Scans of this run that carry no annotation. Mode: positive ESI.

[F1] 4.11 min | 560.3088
m/z,relative abundance
560.3096,100
557.8304,52
558.3307,34
549.3168,32
133.0858,21
549.8190,21
177.1112,17
144.0771,14
254.1420,10
232.1285,9
210.1165,8
166.0900,7
276.1559,7
550.3191,7
188.1028,7
298.1687,7
557.2983,7
221.1375,6
505.2885,3
550.8105,2
145.0787,2
435.2237,2

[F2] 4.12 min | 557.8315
m/z,relative abundance
557.8323,100
177.1120,89
133.0860,84
221.1391,50
549.3178,48
549.8202,41
546.8386,37
547.3423,34
243.1510,34
555.3544,30
199.1249,25
265.1636,20
210.1162,18
550.3198,18
555.8555,17
188.1015,17
547.8449,15
254.1404,14
102.0674,14
276.1535,14
155.0985,13
144.0773,12

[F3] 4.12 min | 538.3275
m/z,relative abundance
177.1121,100
133.0855,89
221.1386,57
199.1254,43
155.0989,41
243.1513,29
265.1651,27
102.0686,18
146.0933,14
178.1171,13
124.0799,13
353.2146,13
309.1882,10
134.0889,10
538.3319,10
111.0714,9
222.1402,9
117.0898,7
168.1053,7
120.0827,7
210.1105,7
147.1110,6

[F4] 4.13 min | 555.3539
m/z,relative abundance
133.0858,100
549.3179,88
546.8405,74
177.1120,66
555.3535,60
221.1382,55
547.3420,49
229.1543,45
549.8160,45
538.3229,35
254.1434,27
166.0889,22
265.1677,22
232.1298,22
276.1539,21
210.1159,21
124.0801,19
230.1543,18
215.1368,17
199.1826,16
547.8394,16
227.1742,15

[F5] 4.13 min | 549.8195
m/z,relative abundance
177.1118,100
133.0864,91
221.1380,52
210.1154,48
188.1038,47
243.1517,40
232.1305,40
166.0890,34
199.1233,33
547.3402,32
254.1433,29
265.1655,25
298.1677,23
353.2187,20
102.0664,19
252.1668,19
124.0798,18
276.1589,16
175.0961,16
239.1499,14
144.0753,13
229.1553,12

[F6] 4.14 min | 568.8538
m/z,relative abundance
133.0862,100
177.1118,66
221.1375,38
568.8541,33
243.1511,17
102.0668,17
188.1023,14
210.1156,14
134.0879,14
560.3373,14
265.1646,13
254.1425,13
124.0797,13
276.1539,12
144.0778,12
232.1302,12
295.6890,10
199.1235,10
560.8369,10
353.2151,10
166.0882,9
252.1680,8

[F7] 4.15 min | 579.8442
m/z,relative abundance
133.0860,100
579.8430,100
177.1118,77
571.3303,53
568.8514,49
577.3654,44
221.1388,40
569.3536,39
265.1634,29
577.8670,29
571.8320,27
102.0674,21
199.1252,20
144.0771,20
243.1502,19
569.8574,17
155.0973,14
232.1282,13
309.1915,12
254.1434,12
560.3364,11
572.3318,11

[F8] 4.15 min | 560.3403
m/z,relative abundance
133.0857,100
177.1123,90
221.1380,70
199.1259,47
265.1652,32
243.1521,27
155.0990,22
560.3367,16
102.0666,16
124.0799,13
309.1913,12
175.0975,10
178.1133,9
168.1080,9
219.1214,8
146.0927,8
222.1413,8
166.0876,7
353.2148,7
134.0883,7
287.1802,6
283.1741,6

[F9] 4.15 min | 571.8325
m/z,relative abundance
133.0857,100
177.1124,72
166.0912,58
254.1405,42
221.1386,39
232.1281,34
124.0801,34
210.1162,32
276.1535,28
144.0766,25
243.1530,24
188.1030,24
155.0996,23
569.3555,22
265.1618,21
120.0816,18
569.8510,15
295.6927,14
568.8520,14
134.0893,13
560.8499,13
302.1518,13

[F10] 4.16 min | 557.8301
m/z,relative abundance
133.0856,100
177.1113,85
199.1251,78
221.1373,64
265.1638,51
120.0813,35
102.0675,28
243.1498,28
155.0992,26
166.0860,25
129.1009,24
397.2423,15
287.1788,15
178.1169,14
309.1906,13
307.1684,13
175.0955,12
222.1411,12
554.4019,11
190.1197,11
295.1653,11
215.0970,11

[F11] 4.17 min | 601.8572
m/z,relative abundance
601.8568,100
133.0858,70
177.1117,51
599.3795,36
221.1379,32
599.8818,31
593.3436,31
590.8657,28
591.3655,22
593.8453,22
265.1651,14
144.0771,13
243.1511,12
309.1910,12
591.8691,11
102.0676,10
155.0988,9
124.0817,9
594.3477,8
353.2189,7
178.1144,7
199.1254,7

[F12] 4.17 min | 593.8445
m/z,relative abundance
177.1121,100
133.0856,74
221.1374,55
232.1278,30
254.1423,29
210.1148,26
590.8653,24
591.3657,22
188.1041,21
276.1534,18
102.0681,18
265.1638,17
199.1249,16
166.0908,15
295.6918,14
187.1452,13
243.1498,12
144.0755,11
591.8712,11
178.1152,10
309.1918,10
155.1000,9

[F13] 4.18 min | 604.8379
m/z,relative abundance
177.1119,100
133.0856,97
221.1384,76
243.1518,56
265.1645,39
601.8562,36
199.1248,35
102.0671,28
604.8392,25
602.3537,23
124.0805,22
602.8613,22
309.1916,21
155.0992,20
593.3439,15
593.8452,14
287.1751,14
353.2149,12
219.1210,9
178.1141,8
134.0893,8
441.2653,8

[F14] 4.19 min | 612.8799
m/z,relative abundance
133.0860,100
177.1121,50
221.1385,29
612.8785,27
124.0806,17
102.0667,14
232.1274,11
243.1501,11
155.0975,11
265.1634,10
254.1410,9
295.6884,9
611.3259,8
604.3669,8
298.1676,8
199.1245,7
188.1033,7
146.0936,7
276.1542,7
210.1182,7
317.7033,6
134.0895,6

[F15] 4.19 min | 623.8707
m/z,relative abundance
622.0298,100
623.8705,51
133.0864,30
621.3913,25
177.1126,22
621.8931,22
615.3553,17
221.1384,15
613.3817,14
265.1643,10
612.8796,10
615.8583,8
243.1513,8
199.1236,7
540.0084,6
144.0770,5
155.0994,5
210.1163,5
353.2158,4
124.0802,4
613.8821,4
309.1903,4

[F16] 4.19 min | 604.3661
m/z,relative abundance
177.1117,100
133.0862,69
221.1383,57
265.1651,39
243.1498,36
199.1253,31
604.3596,28
102.0664,19
155.0990,19
309.1906,19
124.0783,18
287.1760,11
601.8546,10
229.1531,9
175.0958,8
134.0879,8
131.0693,8
441.2707,7
263.1440,7
146.0939,6
593.3380,6
161.1195,6

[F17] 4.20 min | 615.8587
m/z,relative abundance
133.0862,100
177.1121,73
221.1387,41
615.8577,21
210.1176,21
243.1491,21
613.3760,21
232.1285,21
155.1004,20
254.1417,20
144.0772,18
134.0888,18
265.1629,17
166.0875,16
276.1528,16
178.1138,16
199.1240,15
102.0665,13
613.8756,12
295.6900,12
612.8772,12
188.1031,12

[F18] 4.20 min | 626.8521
m/z,relative abundance
177.1122,100
133.0863,97
221.1376,72
243.1516,51
265.1649,49
623.8722,39
199.1256,32
624.3716,29
626.8565,26
102.0668,23
124.0807,16
309.1891,14
146.0925,14
155.1005,13
353.2150,12
287.1801,11
615.3558,11
615.8552,11
624.8711,11
175.0960,11
397.2431,11
178.1138,9

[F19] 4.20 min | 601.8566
m/z,relative abundance
133.0858,100
177.1120,97
221.1380,50
243.1500,37
265.1632,31
199.1234,28
309.1893,24
102.0663,18
397.2411,15
229.1559,14
155.0975,13
283.1719,13
124.0808,13
276.1507,12
215.1408,11
134.0884,11
188.0717,10
263.1431,9
146.0915,9
178.1144,9
327.2008,9
353.2156,9

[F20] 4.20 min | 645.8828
m/z,relative abundance
645.8834,100
643.9081,62
643.4064,60
133.0859,44
634.8912,28
177.1122,26
635.3942,20
637.3693,19
144.0766,15
637.8693,11
221.1369,11
635.8980,9
124.0801,8
102.0670,8
166.0894,6
638.3756,6
134.0891,5
188.1034,4
636.3940,4
131.0697,4
178.1161,3
644.0067,3

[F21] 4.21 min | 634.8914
m/z,relative abundance
133.0857,100
634.8921,59
177.1122,56
265.1637,23
221.1382,22
102.0668,17
243.1498,15
155.0995,14
309.1895,14
188.1033,14
276.1584,12
626.8771,11
295.6906,11
124.0813,10
254.1438,10
232.1295,10
144.0765,10
317.7033,9
397.2392,9
178.1161,9
626.3783,8
166.0890,8

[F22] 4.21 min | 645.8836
m/z,relative abundance
645.8830,100
133.0860,91
177.1120,56
643.9073,52
643.4056,48
637.3688,31
221.1378,26
634.8931,19
265.1643,19
155.0991,18
144.0772,18
635.3954,15
309.1907,14
102.0669,14
637.8723,13
199.1256,12
124.0817,10
243.1515,10
166.0896,9
175.0961,9
134.0888,8
117.0896,8

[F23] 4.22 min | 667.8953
m/z,relative abundance
667.8964,100
665.9213,61
665.4182,52
133.0860,43
177.1121,29
657.4059,19
656.9045,18
659.3822,14
659.8845,12
144.0775,12
166.0905,10
221.1378,10
657.9091,7
102.0672,6
660.3871,4
155.0995,4
124.0797,3
178.1161,3
658.4124,3
276.1558,3
265.1632,3
210.1128,3

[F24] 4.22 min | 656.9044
m/z,relative abundance
133.0857,100
656.9052,84
177.1118,73
221.1385,27
102.0670,23
265.1632,19
188.1026,17
309.1904,15
124.0801,14
243.1507,13
254.1403,12
155.1001,12
295.6903,11
298.1650,11
317.7020,11
353.2163,11
144.0771,11
146.0943,11
648.8955,10
648.3914,10
232.1285,10
134.0881,8

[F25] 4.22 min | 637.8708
m/z,relative abundance
177.1124,100
133.0859,86
221.1372,47
634.8895,39
254.1438,31
635.8950,24
175.0945,19
635.3964,17
102.0681,17
232.1288,17
295.6919,16
166.0858,16
265.1618,15
210.1148,14
117.0905,14
146.0944,13
298.1694,12
637.8668,12
178.1153,12
327.2065,12
353.2139,12
309.1877,11

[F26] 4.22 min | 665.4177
m/z,relative abundance
665.4185,100
133.0855,63
656.9064,39
177.1130,33
657.4052,25
659.3841,19
144.0755,15
659.8857,13
657.9056,12
221.1383,9
166.0893,8
102.0661,7
124.0801,6
660.3855,6
146.0933,6
155.0989,5
131.0709,5
175.0953,5
219.1252,4
188.1043,4
265.1651,4
117.0907,4

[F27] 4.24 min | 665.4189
m/z,relative abundance
665.4178,100
133.0856,78
177.1111,41
656.9037,38
657.4086,22
659.3830,22
124.0803,17
144.0772,17
166.0876,15
221.1392,15
657.9130,14
102.0684,13
205.0961,13
660.3893,11
188.1052,11
134.0885,11
175.0966,10
173.1286,8
265.1664,8
188.0694,8
131.0682,8
155.1001,7

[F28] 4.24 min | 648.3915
m/z,relative abundance
177.1119,100
133.0858,83
221.1389,74
265.1644,46
243.1507,42
199.1239,38
648.3984,26
102.0665,23
646.3835,19
155.0980,18
161.1169,16
309.1913,15
144.0782,15
146.0954,13
175.0936,13
287.1761,12
645.8824,12
131.0710,12
134.0881,12
353.2172,11
124.0815,11
283.1706,11

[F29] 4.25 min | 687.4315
m/z,relative abundance
687.4327,100
133.0857,64
177.1122,32
679.4194,17
678.9177,17
144.0761,16
681.3942,13
124.0819,10
221.1375,9
102.0662,8
166.0877,8
681.8973,8
155.0991,8
679.9188,4
199.1263,4
146.0922,3
134.0885,3
265.1646,3
117.0913,3
682.8970,3
339.7143,3
178.1149,3

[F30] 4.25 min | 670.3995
m/z,relative abundance
133.0859,100
177.1122,78
221.1385,55
670.3931,52
243.1505,44
668.3975,34
265.1636,33
667.8950,31
102.0677,27
199.1236,24
309.1906,18
146.0947,15
353.2134,14
287.1775,13
659.8793,11
175.0966,11
131.0693,10
668.3116,10
668.8966,9
144.0758,9
134.0918,8
155.0982,8

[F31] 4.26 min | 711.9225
m/z,relative abundance
711.9240,100
133.0864,52
709.4458,51
709.9462,46
177.1121,29
144.0771,16
700.9304,13
166.0892,12
701.4319,9
703.4097,8
701.9319,6
221.1380,6
102.0668,5
124.0804,5
703.9106,4
131.0701,4
155.0985,4
188.1026,3
178.1148,3
134.0895,3
175.0971,3
199.1242,3

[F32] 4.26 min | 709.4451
m/z,relative abundance
709.4449,100
133.0860,73
177.1122,38
700.9316,24
144.0763,18
166.0908,15
701.4322,12
703.9119,10
221.1384,10
703.4103,8
701.9359,8
102.0666,8
124.0802,8
155.0996,7
265.1651,5
146.0937,5
397.1937,4
188.1034,4
131.0702,4
309.1904,4
122.0611,4
134.0883,4

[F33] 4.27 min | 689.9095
m/z,relative abundance
133.0853,100
177.1124,88
221.1382,67
687.4310,50
265.1660,43
687.9281,38
102.0673,38
689.9052,36
155.0981,31
243.1509,27
353.2161,21
124.0807,20
146.0944,20
144.0765,20
199.1252,17
309.1910,15
175.0951,15
166.0864,13
178.1155,13
287.1776,13
681.3947,13
397.2439,12

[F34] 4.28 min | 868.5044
m/z,relative abundance
868.5045,100
311.0830,6
245.1284,3
339.1698,3
437.1630,3
205.0960,2
312.0889,2
263.1434,2
221.1400,2
173.1273,2
428.2113,2
133.0864,2
207.0739,2
219.0813,2
375.1988,2
345.2111,2
621.2455,2

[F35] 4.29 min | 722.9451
m/z,relative abundance
133.0859,100
722.9448,86
177.1121,65
221.1388,36
144.0759,21
265.1640,20
102.0668,17
131.0701,17
155.0993,14
124.0801,13
166.0906,12
175.0952,12
276.1541,11
485.2933,9
309.1895,9
353.2137,8
134.0892,8
146.0923,8
210.1158,8
397.2430,8
441.2682,7
339.7163,7

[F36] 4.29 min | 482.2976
m/z,relative abundance
133.0857,100
177.1123,93
221.1384,47
155.0977,40
199.1248,30
124.0809,26
243.1512,24
265.1649,21
102.0677,20
166.0899,20
144.0766,20
168.1054,16
146.0928,16
188.1029,15
210.1175,14
309.1919,9
178.1159,9
232.1292,9
131.0680,9
397.2432,8
353.2162,8
175.0956,8

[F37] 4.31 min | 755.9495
m/z,relative abundance
755.9498,100
133.0863,71
753.4716,56
177.1129,44
753.9713,39
144.0767,22
124.0800,16
166.0896,15
221.1383,15
155.0988,13
265.1652,13
102.0672,11
744.9593,8
745.4551,8
199.1242,8
188.1038,7
353.2149,7
146.0947,6
134.0892,6
747.9332,5
175.0943,5
617.3740,5

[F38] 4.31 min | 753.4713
m/z,relative abundance
133.0856,100
753.4708,73
177.1119,58
144.0770,21
155.0995,21
221.1380,21
166.0895,20
744.9621,19
745.4570,17
175.0940,16
265.1617,15
146.0936,13
117.0891,13
124.0813,12
188.1045,9
309.1889,9
131.0700,9
180.1017,8
219.1235,8
102.0670,7
134.0880,7
747.4387,7

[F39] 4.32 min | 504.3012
m/z,relative abundance
177.1129,100
133.0863,70
221.1387,37
155.0990,36
199.1252,35
102.0670,18
146.0930,18
124.0809,16
243.1510,13
168.1064,11
265.1643,8
178.1155,7
166.0907,7
309.1889,7
134.0892,6
175.0958,5
188.1030,5
222.1445,5
144.0769,4
353.2169,4
219.1233,4
190.1195,3

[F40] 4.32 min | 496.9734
m/z,relative abundance
177.1119,100
133.0852,65
221.1382,39
155.0993,32
199.1260,29
124.0811,20
243.1494,20
146.0941,20
232.1275,17
166.0887,16
102.0673,15
188.1024,13
168.1062,13
210.1182,13
265.1629,12
175.0949,11
144.0780,9
178.1137,9
309.1886,7
441.2692,7
190.1194,7
415.2531,6

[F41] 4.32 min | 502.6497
m/z,relative abundance
133.0859,100
177.1121,98
221.1377,47
199.1250,46
155.0988,43
243.1493,24
124.0798,20
265.1662,18
102.0671,15
146.0935,15
166.0893,10
144.0762,10
131.0691,10
210.1162,9
309.1875,8
168.1067,8
327.1953,8
232.1320,7
175.0971,7
188.1030,6
254.1401,6
117.0901,6

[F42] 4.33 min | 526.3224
m/z,relative abundance
177.1128,100
133.0861,87
221.1389,54
199.1256,34
243.1512,28
155.0992,25
265.1638,23
102.0675,19
188.1030,18
210.1166,17
124.0805,16
144.0772,14
166.0896,12
146.0937,11
254.1425,11
309.1918,9
232.1298,9
190.1202,7
168.1057,7
178.1148,6
353.2186,6
287.1770,6

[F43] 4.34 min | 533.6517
m/z,relative abundance
177.1121,100
133.0862,87
221.1387,57
199.1253,42
155.0992,38
243.1512,21
166.0901,21
265.1647,20
188.1029,19
124.0804,17
144.0769,17
102.0667,14
210.1167,14
178.1155,13
232.1289,12
309.1919,11
276.1563,11
146.0939,10
254.1425,9
175.0961,8
168.1061,7
353.2170,7

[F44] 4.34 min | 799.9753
m/z,relative abundance
799.9747,100
797.4988,98
133.0857,97
797.9996,72
177.1121,56
144.0773,45
166.0899,28
221.1378,18
188.1031,15
175.0951,12
102.0666,12
146.0932,11
789.4813,11
124.0800,11
265.1665,10
134.0880,9
131.0717,9
155.0977,9
791.4568,8
788.9840,7
199.1246,6
791.9720,6

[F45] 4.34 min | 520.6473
m/z,relative abundance
177.1128,100
133.0860,84
155.0990,50
199.1252,44
221.1389,42
102.0672,33
146.0932,22
243.1518,20
124.0804,18
265.1637,16
168.1062,12
178.1154,10
309.1900,9
190.1195,8
175.0953,6
353.2175,5
219.1227,5
232.1287,4
111.0725,4
188.1029,4
131.0695,4
164.1052,4

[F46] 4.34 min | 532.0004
m/z,relative abundance
177.1126,100
133.0859,97
221.1386,53
155.0995,38
199.1252,34
243.1514,27
265.1646,24
124.0803,24
102.0674,20
309.1898,15
146.0930,15
166.0890,14
210.1162,13
190.1203,11
144.0763,11
353.2153,10
168.1065,10
188.1028,9
131.0704,9
254.1422,8
232.1292,8
175.0969,7

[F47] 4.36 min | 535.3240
m/z,relative abundance
177.1124,100
133.0863,87
221.1386,56
199.1257,37
155.1000,37
146.0933,22
243.1516,18
124.0806,17
102.0674,16
265.1642,14
168.1068,12
309.1898,8
175.0961,8
190.1201,8
178.1161,6
353.2159,5
397.2421,5
219.1227,5
210.1161,5
134.0900,5
131.0711,5
232.1300,5

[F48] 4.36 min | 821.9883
m/z,relative abundance
133.0860,100
821.9884,52
819.5099,45
177.1121,41
144.0764,30
820.0117,23
166.0892,20
102.0674,16
124.0818,13
221.1391,11
146.0933,11
265.1673,11
131.0703,9
199.1232,9
117.0910,9
155.0963,7
188.1021,7
175.0966,7
134.0890,7
178.1139,5
309.1890,5
811.5019,5

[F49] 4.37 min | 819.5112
m/z,relative abundance
133.0859,100
819.5127,48
177.1117,45
221.1375,22
144.0770,20
124.0821,10
166.0912,10
131.0699,9
188.1044,9
353.2160,9
102.0667,8
146.0925,7
155.0981,7
178.1168,7
812.0034,6
229.1224,6
134.0871,6
135.1011,6
117.0905,6
265.1610,6
161.1166,5
168.1054,5

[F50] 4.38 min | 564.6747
m/z,relative abundance
177.1124,100
133.0860,84
221.1387,66
199.1255,47
155.0991,27
102.0677,26
243.1518,25
124.0803,21
146.0941,19
265.1650,18
168.1065,10
178.1153,9
175.0976,8
190.1207,7
219.1221,7
131.0703,6
210.1159,6
134.0890,6
309.1895,5
188.1035,5
353.2178,5
254.1422,5

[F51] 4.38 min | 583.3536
m/z,relative abundance
133.0862,100
177.1122,90
221.1384,57
243.1518,34
102.0672,30
265.1659,25
199.1249,23
577.6752,23
155.0986,22
144.0765,21
124.0804,19
583.3553,18
146.0932,16
188.1031,16
578.0142,15
579.3292,14
166.0895,13
210.1167,13
254.1430,12
578.3464,11
309.1903,11
579.6667,10

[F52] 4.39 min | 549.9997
m/z,relative abundance
177.1122,100
133.0857,96
221.1380,66
155.0990,47
199.1249,43
243.1503,27
102.0678,26
265.1644,22
146.0930,22
124.0808,21
190.1192,14
168.1053,11
309.1901,11
178.1144,10
219.1230,10
117.0890,8
397.2450,8
175.0970,7
188.1013,7
212.1349,7
180.1028,6
166.0900,6

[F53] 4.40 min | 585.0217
m/z,relative abundance
133.0854,100
177.1113,92
221.1371,57
243.1495,30
199.1243,30
265.1635,29
102.0665,26
155.0979,24
188.1019,19
124.0797,17
146.0931,15
309.1900,15
144.0766,14
210.1150,13
254.1411,11
287.1709,11
232.1283,11
166.0886,11
168.1050,10
353.2143,9
222.1413,9
295.6860,8

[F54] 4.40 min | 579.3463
m/z,relative abundance
177.1109,100
133.0854,70
221.1375,69
199.1241,45
155.0984,35
243.1504,28
124.0795,24
265.1638,23
102.0665,18
146.0915,14
168.1058,12
272.1692,10
309.1887,10
175.0963,8
353.2150,8
190.1195,7
254.1429,7
144.0751,6
385.2527,6
232.1260,6
131.0686,5
219.1205,5

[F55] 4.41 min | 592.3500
m/z,relative abundance
177.1115,100
133.0854,86
199.1246,67
221.1379,59
243.1503,43
155.0981,40
265.1637,27
102.0667,25
146.0926,19
124.0800,19
343.1640,17
175.0950,13
309.1901,11
353.2150,9
168.1051,8
117.0900,8
190.1190,7
188.1029,6
287.1753,6
219.1214,6
131.0691,6
166.0879,5

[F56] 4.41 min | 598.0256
m/z,relative abundance
133.0858,100
177.1115,93
221.1375,54
243.1508,29
199.1242,29
265.1633,28
155.0984,27
102.0669,24
124.0796,17
146.0928,13
144.0765,13
309.1902,12
168.1046,12
232.1272,11
287.1726,9
188.1015,9
592.3489,9
353.2125,9
166.0888,9
598.0263,9
397.2416,9
592.6823,8

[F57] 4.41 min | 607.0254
m/z,relative abundance
177.1117,100
133.0857,97
221.1375,75
199.1237,47
243.1498,45
155.0982,38
265.1635,31
124.0798,29
102.0667,24
309.1887,13
144.0756,10
146.0928,10
287.1750,9
254.1413,9
188.1024,9
175.0948,9
166.0883,8
232.1287,8
353.2149,8
168.1058,8
210.1155,7
178.1144,7

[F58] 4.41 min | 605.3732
m/z,relative abundance
133.0853,100
177.1112,95
221.1375,72
199.1239,33
265.1637,30
243.1498,29
124.0791,28
155.0983,26
102.0668,18
309.1887,15
144.0769,14
146.0932,14
232.1299,11
353.2143,10
168.1051,10
166.0894,10
254.1413,9
188.1030,9
276.1530,9
175.0963,8
298.1653,7
134.0895,7

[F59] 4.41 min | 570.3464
m/z,relative abundance
177.1108,100
133.0850,76
221.1365,66
199.1243,44
243.1505,34
146.0929,33
265.1624,29
155.0984,25
144.0760,25
227.1721,22
309.1863,18
102.0679,17
254.1445,16
355.2589,15
180.0998,14
103.0366,14
185.1613,14
212.1302,13
113.0587,13
213.1593,13
373.2719,13
131.0697,12

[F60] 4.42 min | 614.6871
m/z,relative abundance
133.0854,100
177.1111,80
221.1375,48
265.1629,25
199.1248,25
243.1504,24
124.0797,23
102.0666,19
612.6996,19
155.0983,17
614.6910,16
166.0892,15
188.1013,13
144.0759,13
254.1404,12
210.1164,12
607.0220,12
309.1894,12
613.0350,12
232.1275,11
353.2139,11
607.3561,9

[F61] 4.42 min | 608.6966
m/z,relative abundance
133.0855,100
177.1113,88
221.1371,64
102.0669,42
199.1238,42
243.1494,40
155.0981,29
265.1633,27
124.0796,26
146.0927,17
175.0958,10
144.0755,10
309.1875,9
131.0697,8
353.2132,7
168.1054,7
190.1174,7
222.1395,7
111.0706,6
287.1745,6
134.0887,6
178.1143,6

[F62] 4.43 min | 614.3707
m/z,relative abundance
133.0849,100
177.1107,84
221.1372,52
199.1237,36
243.1491,27
102.0662,26
265.1627,25
155.0974,20
124.0794,20
144.0754,15
232.1266,15
146.0922,13
276.1537,12
254.1409,12
166.0871,11
210.1145,10
287.1712,10
188.1012,10
614.3674,9
612.7007,9
270.8384,8
256.1613,8

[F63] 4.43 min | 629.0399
m/z,relative abundance
133.0848,100
177.1109,78
221.1372,39
265.1622,26
144.0752,22
199.1235,19
102.0664,19
627.3755,18
243.1489,16
124.0800,15
155.0983,14
166.0878,14
254.1397,12
210.1134,11
621.7014,11
188.1021,10
622.0330,10
232.1264,10
276.1523,10
309.1878,9
146.0920,9
175.0945,8

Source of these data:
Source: Homo sapiens
Instrument: maXis
Study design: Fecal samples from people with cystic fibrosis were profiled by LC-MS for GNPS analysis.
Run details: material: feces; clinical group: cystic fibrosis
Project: CF Fecal study
